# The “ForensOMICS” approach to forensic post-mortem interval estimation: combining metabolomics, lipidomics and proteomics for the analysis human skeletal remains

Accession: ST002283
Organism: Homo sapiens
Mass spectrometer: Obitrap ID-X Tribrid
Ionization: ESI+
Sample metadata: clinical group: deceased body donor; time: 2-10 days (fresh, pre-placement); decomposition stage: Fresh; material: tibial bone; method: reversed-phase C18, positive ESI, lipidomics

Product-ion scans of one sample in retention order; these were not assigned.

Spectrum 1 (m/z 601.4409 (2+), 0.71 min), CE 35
117.0910 152
133.0860 999
134.0892 85
173.4556 430
173.4651 259
177.1123 421
199.1257 82
221.1387 233
283.1747 91
331.9423 73
414.4052 73
472.7899 109
965.7275 95
1009.7493 81

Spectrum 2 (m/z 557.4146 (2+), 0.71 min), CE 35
117.0910 183
133.0859 999
134.0897 118
147.3565 185
155.0991 133
173.4544 184
173.4639 236
177.1123 587
199.1258 132
221.1386 232
221.6403 131
373.2338 114
549.4034 122
635.3915 125

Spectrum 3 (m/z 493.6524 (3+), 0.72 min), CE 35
133.0860 579
155.0993 104
173.4593 999
177.1123 442
196.8362 75
208.3576 85
221.1387 123
265.7951 92
366.0247 85
492.1295 81
501.5856 89
570.7734 76
636.3835 102
919.0079 83

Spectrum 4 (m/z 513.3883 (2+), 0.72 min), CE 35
133.0859 999
173.4566 504
173.4661 129
177.1123 611
199.1257 158
221.1387 267
327.2014 223
328.2054 244
384.2375 128
426.7999 243
489.8083 156
496.3944 153
591.3619 158
652.4119 138

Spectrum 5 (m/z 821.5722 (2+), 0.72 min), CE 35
173.4565 999
173.4662 267
177.1124 388
183.7680 92
221.1387 185
265.1657 121
282.1920 93
296.9803 120
319.2387 87
348.1035 102
470.4845 89
551.0642 102
837.2465 102
1314.8063 125

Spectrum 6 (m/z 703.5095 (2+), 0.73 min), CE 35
133.0859 999
173.4598 926
177.1122 381
199.1255 170
221.1388 211
251.6652 100
283.1755 86
341.3418 135
686.5184 131
703.5146 139
1124.8253 127
1125.8251 130
1169.8455 103
1388.4385 85

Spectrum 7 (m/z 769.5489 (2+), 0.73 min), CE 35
133.0860 999
173.4587 621
177.1123 538
199.1259 97
221.1384 226
243.1522 82
265.1653 109
309.1913 85
341.3423 170
385.3695 148
761.0339 94
769.5477 215
872.5387 100
1301.9254 105

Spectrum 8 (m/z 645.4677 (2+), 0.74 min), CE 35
117.0912 89
133.0860 999
134.0894 96
173.4539 215
173.4634 422
177.1123 386
199.1255 98
221.1386 349
243.1525 72
283.1760 83
309.1919 79
313.3101 125
357.3376 107
460.2847 78

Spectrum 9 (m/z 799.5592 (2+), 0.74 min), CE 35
133.0859 999
173.4586 697
177.1124 429
221.1385 233
243.1516 110
283.1761 133
309.1912 103
799.5555 230
1048.6439 84
1092.6761 87
1184.8474 85
1224.7582 110
1317.9266 94
1361.9464 80

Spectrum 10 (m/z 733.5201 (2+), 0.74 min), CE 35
133.0860 999
134.0892 95
147.3539 126
147.3647 73
173.4596 322
177.1123 418
221.1386 220
221.6406 77
357.3382 99
371.2287 83
726.0089 76
1053.7638 66
1141.8165 86
1229.8722 121

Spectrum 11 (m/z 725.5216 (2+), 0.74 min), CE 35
133.0860 999
173.4582 950
177.1123 501
199.1257 133
221.1380 221
221.6402 97
265.1654 100
341.3423 158
353.2188 124
385.3679 138
921.8176 104
1085.7870 94
1176.1042 112
1212.8781 118

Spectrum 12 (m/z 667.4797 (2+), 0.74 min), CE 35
133.0860 999
134.0893 126
173.4578 839
173.4671 112
177.1122 348
199.1258 110
221.1389 230
313.3102 125
659.9797 88
829.5197 139
917.5734 101
929.2927 84
1097.8013 121
1141.8134 99

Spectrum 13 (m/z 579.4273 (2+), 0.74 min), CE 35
133.0859 999
173.4565 770
173.4661 236
177.1123 605
199.1256 93
221.1385 236
313.3098 98
341.7771 94
353.2193 115
357.3376 127
679.4140 105
697.4382 111
740.4594 92
991.7150 89

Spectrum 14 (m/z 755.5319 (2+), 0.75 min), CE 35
133.0860 999
161.1174 87
173.4581 939
177.1123 378
178.1158 91
221.1385 292
234.5344 81
313.3109 119
323.4943 84
337.9961 91
357.3367 92
747.5244 92
962.7604 88
1387.9401 104

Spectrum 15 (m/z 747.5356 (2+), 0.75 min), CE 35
131.0704 85
133.0860 999
173.4573 414
175.0966 77
177.1123 563
207.6391 106
221.1387 297
243.1516 78
265.1646 84
341.3426 135
385.3689 128
739.5226 110
1136.6949 78
1256.9111 84

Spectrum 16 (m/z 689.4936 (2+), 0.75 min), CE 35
133.0860 668
134.0895 201
173.4571 999
173.4667 219
177.1122 660
178.1153 105
199.6275 90
221.1387 237
224.4084 90
408.0110 120
417.7734 99
597.6180 116
635.4165 109
1186.8616 115

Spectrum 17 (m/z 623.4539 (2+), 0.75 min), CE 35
117.0910 141
133.0860 999
134.0894 113
173.4539 196
173.4636 339
177.1123 491
221.1386 256
283.1757 79
313.3105 116
314.3142 81
615.4410 93
829.5178 69
1009.7449 82
1053.7721 94

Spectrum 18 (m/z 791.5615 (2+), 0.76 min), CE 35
133.0860 876
134.0895 138
173.4571 999
177.1122 369
178.1157 97
199.1250 104
221.1386 217
232.6458 89
274.7029 75
330.6911 81
432.6737 85
793.0645 118
793.5635 496
1391.0118 96

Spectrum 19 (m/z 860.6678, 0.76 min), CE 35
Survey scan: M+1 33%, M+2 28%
90.1241 104
101.8863 128
114.0389 131
122.9840 145
133.0860 999
133.9758 146
177.1125 531
365.2388 245
386.3764 205
658.5007 235
718.4594 225
844.6454 500

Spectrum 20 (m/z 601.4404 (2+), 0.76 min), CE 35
133.0859 672
173.4600 999
177.1123 348
197.8586 110
221.1390 122
234.8960 126
275.6665 108
317.3416 127
321.9311 116
329.5889 115
386.7481 114
432.7737 119
612.3584 128
1156.7388 125

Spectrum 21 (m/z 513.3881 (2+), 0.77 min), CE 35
133.0860 999
173.4617 525
177.1123 436
199.1252 151
221.1385 230
283.1757 130
318.7928 165
327.2023 221
328.2055 246
336.8033 648
381.8018 404
384.2369 212
426.7993 753
489.8070 131

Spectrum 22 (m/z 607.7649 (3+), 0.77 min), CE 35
173.4577 999
177.1121 505
199.1261 186
213.8750 97
221.1387 119
223.4833 92
341.3436 122
545.2789 102
596.8107 109
642.8387 103
870.4213 115
1168.8534 179
1169.8468 126
1818.6677 117

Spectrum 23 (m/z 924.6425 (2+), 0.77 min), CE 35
150.0429 84
159.3987 90
163.6117 79
173.4545 988
173.4642 999
177.1124 193
195.0327 98
196.9789 89
252.2105 98
370.3389 102
437.2857 89
470.3581 104
484.2918 97
719.8287 114

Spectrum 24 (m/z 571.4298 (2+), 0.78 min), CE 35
133.0859 999
173.4537 143
173.4630 385
177.1123 505
199.1255 103
221.1384 270
341.3418 131
371.2284 126
372.2325 90
428.7652 114
554.4350 170
591.3584 126
635.3845 101
948.7162 83

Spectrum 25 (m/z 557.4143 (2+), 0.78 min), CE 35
117.0910 153
133.0860 999
134.0893 144
173.4567 603
173.4659 156
177.1123 422
199.1254 130
221.1388 239
243.1522 90
313.3102 84
314.3148 85
549.4037 83
833.6379 72
898.4893 72

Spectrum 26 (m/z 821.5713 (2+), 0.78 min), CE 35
139.2603 89
144.9106 81
148.4850 95
150.5363 98
173.4574 999
177.1125 436
185.1197 114
221.1385 259
222.1421 139
313.3110 223
490.7115 123
522.9458 118
1065.7186 130
1129.0895 141

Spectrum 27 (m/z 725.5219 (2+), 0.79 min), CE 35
131.0707 98
133.0859 999
161.1177 71
173.4581 654
177.1123 452
199.1256 133
221.1386 181
341.3417 131
385.3685 94
717.5060 85
725.5256 94
789.0392 132
916.5732 85
1005.6248 76

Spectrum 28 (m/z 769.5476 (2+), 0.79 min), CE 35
131.0700 91
133.0859 870
173.4567 999
173.4658 212
177.1122 356
199.1253 137
221.1386 222
277.2866 106
353.2186 117
355.7940 123
625.9905 111
769.5458 164
960.5865 98
1052.9331 121

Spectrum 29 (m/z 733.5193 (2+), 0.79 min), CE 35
133.0859 999
173.4615 756
177.1120 348
221.1386 259
221.6398 135
261.0645 98
353.3537 93
397.2452 116
418.2323 95
448.5628 92
621.4029 102
639.6171 98
735.0224 131
1093.6766 104

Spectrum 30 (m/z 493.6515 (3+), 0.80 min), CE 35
133.0860 999
147.3448 188
147.3551 479
147.3653 293
147.3743 186
168.1625 152
173.4581 980
177.1124 706
221.1387 340
277.0542 157
314.4568 155
526.2803 144
542.9506 174
637.8020 142

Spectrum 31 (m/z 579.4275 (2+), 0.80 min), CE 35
117.0910 133
133.0860 999
155.0993 84
173.4593 358
177.1123 521
199.1255 135
221.1386 343
243.1515 95
283.1753 92
313.3110 160
450.2761 117
635.3848 88
876.6625 92
964.7119 92

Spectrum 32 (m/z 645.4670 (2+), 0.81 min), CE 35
133.0860 999
138.9989 97
173.4555 736
173.4649 524
177.1124 544
193.7001 108
221.1387 264
261.7448 120
370.3846 120
454.0698 132
468.0783 128
1053.7695 118
1097.0343 129
1097.7952 128

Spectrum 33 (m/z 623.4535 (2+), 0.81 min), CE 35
117.0909 105
133.0860 999
134.0894 127
173.4544 272
173.4641 340
175.0968 114
177.1124 496
199.6275 93
221.1386 330
313.3105 119
357.3371 118
829.5258 110
965.7156 107
1097.7965 99

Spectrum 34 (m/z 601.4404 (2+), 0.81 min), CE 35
117.0910 174
133.0860 999
134.0897 140
173.4553 926
173.4648 698
177.1122 492
221.1389 283
261.6027 141
286.4831 138
353.2170 154
457.8900 136
583.6129 138
888.3707 145
1099.6976 141

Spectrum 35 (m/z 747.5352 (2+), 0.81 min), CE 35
133.0860 870
173.4597 999
177.1126 408
199.6276 103
221.1387 254
341.3417 95
342.3467 100
749.5353 271
830.5183 103
916.0469 99
1093.7845 91
1094.6921 101
1136.2720 90
1161.5134 115

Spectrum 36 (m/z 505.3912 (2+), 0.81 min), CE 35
133.0860 999
134.0895 162
147.3374 162
147.3470 137
147.3580 290
164.9209 131
173.4531 135
173.4623 599
177.1121 462
221.1381 257
283.1756 168
306.8526 127
362.7246 349
592.3598 134

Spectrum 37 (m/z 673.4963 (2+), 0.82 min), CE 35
133.0859 401
173.4609 999
177.1125 119
355.8655 98
459.2812 131
515.0672 110
645.9326 105
809.7693 95
973.4935 103
990.3344 99
1025.9840 97
1274.0679 95
1300.9286 277
1301.9325 296

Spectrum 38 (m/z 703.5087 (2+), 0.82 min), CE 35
133.0859 929
173.4539 436
173.4634 999
177.1121 479
221.1384 409
309.1904 131
329.3345 125
367.7046 123
686.5141 214
792.0595 132
892.6810 126
985.4952 152
1067.8916 163
1169.8501 204

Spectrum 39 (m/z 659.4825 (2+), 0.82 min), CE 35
117.0912 108
133.0860 999
134.0895 124
173.4545 420
173.4642 520
177.1123 425
199.1256 187
221.1388 173
307.2933 95
650.9686 127
811.4883 170
832.2085 95
842.7948 126
1080.7928 110

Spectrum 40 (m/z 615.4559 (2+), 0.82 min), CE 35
133.0859 960
173.4543 704
173.4638 999
177.1124 446
199.1255 139
221.1385 518
243.1506 164
265.1655 193
309.1872 145
341.3416 183
385.3699 140
472.2880 199
598.4637 185
992.7610 152

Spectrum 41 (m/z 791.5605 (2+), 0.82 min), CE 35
133.0860 584
147.3425 168
147.3521 376
147.3621 252
147.3720 239
173.4592 999
177.1124 327
243.1518 141
702.2975 153
702.3665 161
945.7930 149
1110.3383 156
1136.6902 145
1297.6726 154

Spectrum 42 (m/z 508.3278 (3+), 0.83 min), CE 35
133.0860 999
147.3464 126
147.3569 335
147.3666 162
147.3765 112
173.4534 136
173.4625 558
177.1124 490
221.1388 356
347.8002 114
353.2166 161
491.4326 460
730.7769 126
1317.4581 112

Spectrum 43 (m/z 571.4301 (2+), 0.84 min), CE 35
117.0910 135
133.0859 861
134.0893 152
164.9206 151
173.4587 999
177.1122 444
178.1158 148
221.1389 131
232.9081 306
300.8954 237
368.8234 197
373.2348 111
390.8156 106
436.8093 137

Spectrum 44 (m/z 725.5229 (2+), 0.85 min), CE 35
133.0860 999
173.4583 767
175.0968 93
177.1123 379
199.1260 70
221.1386 128
283.1752 109
341.3423 127
385.3681 99
426.6951 68
628.1073 64
716.9033 74
1213.8750 90
1312.8505 63

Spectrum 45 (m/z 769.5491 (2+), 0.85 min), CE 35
131.0702 124
133.0859 999
173.4607 868
177.1123 610
199.1258 138
221.1387 330
341.3415 122
385.3687 150
397.2433 123
761.0308 117
761.5420 142
769.5441 173
1092.6707 113
1300.9269 150

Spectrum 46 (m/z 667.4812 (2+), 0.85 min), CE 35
133.0860 999
155.0994 83
173.4523 91
173.4615 718
177.1123 398
199.1251 133
221.1384 322
265.1647 140
313.3111 110
357.3380 124
872.5389 94
1053.7634 76
1096.8011 83
1184.8464 84

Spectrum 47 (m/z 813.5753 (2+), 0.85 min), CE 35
173.4563 999
173.4659 324
177.1124 751
199.1257 201
221.1388 311
222.1426 147
283.1763 164
309.1908 167
353.2184 117
705.9645 129
813.5728 393
987.6129 125
1208.2825 126
1388.9692 128

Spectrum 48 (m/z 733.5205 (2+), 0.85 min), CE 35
131.0705 101
133.0859 999
173.4528 153
173.4622 709
177.1122 510
199.1259 120
221.1389 271
283.1752 149
313.3108 173
353.2191 89
1004.6279 108
1141.8256 94
1184.8434 92
1185.8500 116

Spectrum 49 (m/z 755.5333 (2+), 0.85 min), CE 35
133.0860 999
147.3452 81
147.3555 166
173.4580 341
175.0966 106
177.1124 454
199.1256 130
221.1384 299
309.1914 83
313.3101 112
357.3374 121
755.5298 91
1048.6483 96
1228.8721 81

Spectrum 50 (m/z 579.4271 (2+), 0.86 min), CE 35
117.0911 89
133.0860 999
173.4556 519
173.4651 314
177.1123 647
199.1258 163
221.1387 222
313.3097 130
336.0223 81
507.9054 79
579.4279 77
607.6017 79
755.0192 97
762.1880 82

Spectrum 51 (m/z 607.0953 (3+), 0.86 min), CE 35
173.4581 999
177.1124 351
187.1732 98
209.9436 104
216.9087 103
221.1384 222
490.8577 102
591.3546 121
635.3915 127
1071.3241 121
1168.8494 281
1169.8511 146
1181.1716 134
1507.2537 116

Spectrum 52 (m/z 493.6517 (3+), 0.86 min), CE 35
133.0860 619
146.0932 79
155.0991 90
157.3122 93
173.4569 999
173.4664 227
177.1122 320
183.5951 95
199.1259 96
221.1389 212
288.9228 96
299.2431 94
382.7216 98
1321.0098 124

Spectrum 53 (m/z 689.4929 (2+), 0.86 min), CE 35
133.0860 999
134.0894 233
147.3460 172
147.3558 408
147.3661 226
147.3753 164
173.4611 931
177.1123 542
199.1262 212
221.1385 275
222.1410 190
283.1765 185
597.2592 158
691.4660 195

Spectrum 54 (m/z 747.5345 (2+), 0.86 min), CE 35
133.0860 999
173.4595 883
177.1123 451
199.1253 122
207.6386 121
221.1385 282
309.1910 95
341.3421 180
355.7921 103
660.5474 102
739.5220 117
747.5392 128
1213.8810 126
1215.6676 101

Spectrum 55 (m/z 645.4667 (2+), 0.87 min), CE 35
117.0910 101
133.0860 910
134.0895 184
173.4600 999
177.1123 390
221.1387 223
283.1759 109
306.8503 108
309.1920 105
620.9110 100
736.5679 96
798.4514 102
844.5074 94
1160.8313 117

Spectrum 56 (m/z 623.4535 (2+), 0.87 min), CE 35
133.0859 907
171.9710 121
173.4576 999
175.0967 130
177.1125 480
211.6635 121
364.9864 113
371.5339 126
661.2158 132
961.4332 126
1052.9445 126
1053.6410 143
1093.5360 130
1219.6064 130

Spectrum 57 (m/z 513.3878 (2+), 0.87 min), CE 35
133.0860 999
173.4610 801
177.1123 603
199.1257 151
221.1385 240
243.1514 93
327.2026 195
328.2057 268
384.2369 143
496.3943 127
503.3098 91
547.3309 93
591.3589 149
832.6366 104

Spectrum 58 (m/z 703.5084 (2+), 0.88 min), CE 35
133.0860 471
138.7134 90
158.5905 86
173.4526 159
173.4619 999
173.9178 85
177.1123 301
198.7647 92
210.8014 88
218.5383 88
221.1384 115
265.1648 95
296.7390 97
690.1622 110

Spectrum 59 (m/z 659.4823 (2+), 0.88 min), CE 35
117.0910 87
133.0859 437
173.4570 999
173.4664 188
177.1122 165
178.5860 79
181.7373 68
221.1389 99
234.4052 72
245.1435 86
245.3466 85
327.2037 100
343.7606 109
491.8150 89

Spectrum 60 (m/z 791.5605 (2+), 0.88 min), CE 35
133.0859 324
156.5370 71
173.4588 999
183.1140 82
209.3225 81
214.5427 86
219.2657 98
324.1579 89
419.2224 104
443.3177 107
474.5833 89
875.9816 95
915.5035 85
934.9000 95

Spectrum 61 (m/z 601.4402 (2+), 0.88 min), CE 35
133.0860 466
173.4607 999
177.1125 249
194.1150 68
213.3913 74
225.9301 62
235.3942 62
244.3458 72
256.0002 65
313.3109 109
341.8260 75
373.3830 69
1144.6404 86
1153.9999 89

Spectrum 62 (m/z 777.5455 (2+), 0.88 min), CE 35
133.0860 999
147.3420 182
147.3514 312
147.3616 489
147.3721 147
147.3802 159
173.4575 908
177.1124 503
194.4133 145
199.1257 156
337.8955 171
386.9620 142
699.0645 154
824.7963 149

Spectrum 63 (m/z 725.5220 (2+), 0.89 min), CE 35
133.0860 999
134.0893 135
173.4536 86
173.4627 338
177.1123 434
221.1386 267
243.1515 108
309.1913 98
341.3416 151
385.3685 86
717.5084 134
718.0119 95
917.5783 91
1169.8488 88

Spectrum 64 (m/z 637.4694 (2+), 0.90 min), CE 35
117.0910 128
133.0859 999
173.4566 768
173.4656 225
177.1123 544
199.1254 247
221.1383 336
243.1516 131
385.3683 167
637.4722 150
740.4613 120
948.7192 117
1036.7706 125
1037.7747 110

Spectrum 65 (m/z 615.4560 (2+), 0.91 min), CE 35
133.0860 691
173.4611 999
177.1125 303
199.1251 126
214.6053 91
221.1385 133
243.1527 101
262.9594 101
265.1656 113
276.3573 97
389.4866 88
424.6468 114
1097.6270 111
1223.9718 104

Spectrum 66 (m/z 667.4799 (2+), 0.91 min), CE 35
133.0860 602
173.4587 999
177.1123 418
199.1252 78
221.1388 175
313.3107 86
377.4713 76
397.2449 97
570.9614 74
767.4673 84
1022.8995 93
1089.6395 81
1139.1572 80
1159.3152 76

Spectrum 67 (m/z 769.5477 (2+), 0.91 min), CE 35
131.0704 119
133.0860 999
173.4547 393
173.4645 431
177.1123 426
221.1388 294
341.3444 132
353.2188 111
385.3689 194
769.5505 156
1075.6498 98
1248.4663 90
1301.9384 87
1344.9609 108

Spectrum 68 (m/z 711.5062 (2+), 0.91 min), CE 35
133.0860 999
147.3519 283
147.3614 405
173.4565 740
173.4657 293
177.1123 496
187.5728 122
199.8648 129
221.1382 213
259.9203 132
272.2892 126
826.5795 138
874.4506 155
1326.7225 153

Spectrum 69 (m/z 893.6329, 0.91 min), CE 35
99.0901 316
115.8441 358
133.0860 999
133.0914 420
191.8835 500
196.1602 464
203.2324 611
262.8574 563
484.6624 614
658.0222 563
810.7246 699

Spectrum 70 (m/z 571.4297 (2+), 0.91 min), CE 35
117.0911 164
133.0859 999
173.4556 407
173.4652 222
177.1123 456
199.1253 95
221.1386 269
239.1488 89
428.2619 87
428.7653 87
554.4343 156
635.3864 139
740.4614 120
767.4589 96

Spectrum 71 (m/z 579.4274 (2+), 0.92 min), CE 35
133.0860 999
173.4529 172
173.4623 862
177.1123 421
199.1255 168
221.1385 265
309.1908 112
313.3106 173
357.3392 84
403.7525 85
723.4357 92
740.4615 123
920.6836 95
1121.0050 90

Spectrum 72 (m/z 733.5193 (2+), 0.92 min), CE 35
133.0860 999
173.4541 319
173.4637 600
177.1123 472
199.1255 117
221.1390 255
265.1638 78
313.3100 150
353.2190 102
357.3405 87
458.3138 83
1140.8218 93
1228.8694 88
1229.8792 78

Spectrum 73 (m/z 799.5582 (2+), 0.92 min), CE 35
133.0859 999
147.3404 143
147.3507 148
147.3616 237
147.3711 102
173.4566 453
173.4658 106
177.1122 529
221.1385 253
357.3368 99
791.5440 119
799.5575 164
1140.8230 98
1317.9358 106

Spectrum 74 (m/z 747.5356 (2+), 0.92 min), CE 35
133.0860 999
134.0895 190
173.4599 736
177.1124 412
221.1394 211
341.3430 131
342.3459 123
385.3674 129
731.5454 114
740.0260 190
740.5331 107
749.0396 149
749.5381 245
1373.0070 100

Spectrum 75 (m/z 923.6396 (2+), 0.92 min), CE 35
173.4544 772
173.4639 999
177.1120 218
206.7564 162
259.8820 173
314.5653 172
340.1461 163
376.2281 205
393.3617 242
521.2317 230
616.3040 187
650.9843 187
653.7299 179
1379.2109 209

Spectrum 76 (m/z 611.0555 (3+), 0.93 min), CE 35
173.4591 999
176.1131 65
177.1124 226
199.1258 142
236.6791 69
243.1513 116
255.0159 68
282.7181 71
530.7198 79
541.9045 87
632.9888 86
722.2297 78
742.3001 78
789.1350 93

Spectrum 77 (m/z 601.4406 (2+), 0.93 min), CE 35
117.0909 95
133.0858 999
134.0892 140
173.4526 152
173.4619 816
177.1122 371
178.1156 82
199.1256 154
221.1383 204
313.3093 94
593.4291 85
785.4930 101
965.7227 77
1053.7666 75

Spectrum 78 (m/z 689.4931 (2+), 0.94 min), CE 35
133.0860 874
134.0893 113
173.4594 999
177.1124 468
199.1256 92
221.1385 204
245.2225 88
291.3593 98
465.3137 94
544.8865 94
682.4770 89
1010.7543 91
1054.7792 85
1098.8002 102

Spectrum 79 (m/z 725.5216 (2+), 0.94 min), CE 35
133.0859 999
173.4620 529
177.1122 545
221.1386 315
243.1516 86
341.3421 143
385.3690 109
717.5119 80
725.5206 167
872.5378 83
916.5807 91
1124.8256 82
1168.8420 98
1212.8799 81

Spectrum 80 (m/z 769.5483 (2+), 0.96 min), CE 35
131.0703 85
133.0860 999
173.4612 424
177.1123 493
199.1256 120
221.1387 273
283.1756 113
341.3427 86
761.5350 120
769.5460 87
1213.8801 70
1257.9169 68
1301.9286 81
1345.9537 73

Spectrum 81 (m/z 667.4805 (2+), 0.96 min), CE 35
133.0860 999
134.0894 147
173.4536 216
173.4628 613
177.1124 503
221.1385 127
253.3054 102
271.1973 110
313.3112 120
588.4937 98
621.2375 102
659.9703 133
982.3153 112
1010.7466 123

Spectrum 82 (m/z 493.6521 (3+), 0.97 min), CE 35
133.0860 725
147.3427 173
147.3531 451
147.3632 283
147.3733 157
173.4603 999
177.1123 482
221.1386 296
283.1773 152
288.9214 135
418.5858 134
614.1667 150
943.7345 155
1412.9535 152

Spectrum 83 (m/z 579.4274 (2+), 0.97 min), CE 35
117.0912 143
133.0860 999
173.4566 478
173.4656 137
177.1124 633
221.1387 313
283.1758 115
313.3101 154
635.3892 108
696.4410 124
740.4659 135
767.4628 133
920.6913 110
965.7292 100

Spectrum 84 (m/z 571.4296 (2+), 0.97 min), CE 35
133.0859 999
164.9205 270
173.4535 245
173.4629 855
177.1123 597
178.1157 189
232.9082 389
300.8954 314
368.8233 414
368.8840 276
428.7653 190
436.8718 156
555.4382 232
563.9188 229

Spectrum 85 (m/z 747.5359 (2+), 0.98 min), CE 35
133.0860 999
173.4619 455
175.0966 95
177.1124 523
199.1257 180
221.1386 235
265.1656 95
309.1914 85
341.3422 183
353.2183 92
385.3690 150
397.2438 89
916.5707 104
1004.6192 102

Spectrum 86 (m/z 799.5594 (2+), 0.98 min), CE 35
133.0860 999
173.4545 317
173.4643 371
177.1124 623
199.1257 86
221.1387 348
229.6521 87
265.1645 89
313.3108 154
357.3364 138
791.0432 101
799.5576 215
1092.6677 90
1316.9202 105

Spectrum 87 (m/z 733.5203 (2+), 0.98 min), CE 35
133.0860 999
134.0894 108
173.4583 484
177.1124 460
199.1259 73
221.1387 249
265.1658 74
309.1910 103
313.3112 89
353.2174 80
357.3378 121
358.3420 79
1005.6229 77
1185.8403 73

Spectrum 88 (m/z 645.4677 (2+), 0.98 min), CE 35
117.0910 197
133.0860 999
134.0893 163
173.4569 353
177.1124 542
178.1158 108
221.1387 241
221.6402 81
309.1923 82
313.3102 121
357.3369 91
637.4525 88
1009.7457 91
1053.7671 90

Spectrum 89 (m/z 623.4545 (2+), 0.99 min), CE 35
117.0910 149
133.0860 999
134.0895 131
147.3533 105
147.3628 111
173.4541 127
173.4637 210
177.1123 606
199.1255 180
221.1387 245
313.3109 123
357.3375 114
965.7203 109
1053.7722 93

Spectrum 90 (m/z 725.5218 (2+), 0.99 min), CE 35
133.0860 892
173.4592 999
177.1123 403
221.1386 260
341.3423 239
385.3690 153
397.2442 144
717.5103 170
725.5203 196
1124.8297 119
1125.8257 128
1212.8695 149
1213.8704 117
1404.9677 121

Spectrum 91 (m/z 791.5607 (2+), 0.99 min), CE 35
133.0860 810
173.4588 999
177.1124 391
221.1380 179
239.1489 88
309.1901 83
341.3429 145
385.3680 111
536.8133 80
552.6201 89
632.2490 97
774.5687 97
834.5611 73
1181.7317 93
